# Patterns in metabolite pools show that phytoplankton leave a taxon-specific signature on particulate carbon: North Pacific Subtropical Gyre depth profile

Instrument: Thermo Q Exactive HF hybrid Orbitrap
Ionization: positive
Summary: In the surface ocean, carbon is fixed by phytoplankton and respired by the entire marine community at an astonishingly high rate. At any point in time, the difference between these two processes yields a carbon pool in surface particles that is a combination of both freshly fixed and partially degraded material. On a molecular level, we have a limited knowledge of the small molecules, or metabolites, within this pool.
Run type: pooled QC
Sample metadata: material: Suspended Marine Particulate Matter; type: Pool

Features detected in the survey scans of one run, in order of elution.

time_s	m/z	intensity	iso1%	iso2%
697	123.046	2.2e4	-	-
697	94.546	2.1e4	-	-
698	91.030	7.3e4	-	-
698	156.991	6.5e4	-	-
699	111.021	1.6e5	-	-
700	422.348	3.7e4	22	-
700	427.303	2.4e4	26	-
701	141.047	5.7e4	-	-
701	131.035	2.5e4	-	-
701	127.050	2.1e4	-	-
702	256.264	2.1e5	17	-
702	490.348	2.0e4	40	-
702	317.314	3.6e4	-	-
702	284.295	5.4e4	14	-
703	111.021	1.9e5	-	-
703	216.096	3.3e4	-	-
704	95.044	2.7e4	-	-
704	123.046	2.2e4	-	-
704	378.322	2.3e4	-	-
704	367.303	2.1e4	-	-
705	91.030	7.8e4	-	-
705	383.277	2.7e4	23	-
705	251.047	2.3e4	-	-
705	442.245	2.1e4	-	-
706	504.311	5.0e4	-	-
706	459.253	2.6e4	-	-
707	441.242	1.0e5	-	-
707	284.331	5.0e4	22	-
707	111.021	1.6e5	-	-
708	476.280	1.1e5	23	-
708	481.235	3.9e4	-	-
708	445.121	2.4e4	-	-
708	463.131	2.2e4	-	-
711	111.021	1.7e5	-	-
711	212.986	3.6e4	-	-
711	156.991	6.2e4	-	-
712	216.096	3.4e4	-	-
713	123.046	2.1e4	-	-
714	111.021	1.8e5	-	-
714	408.313	4.0e4	-	-
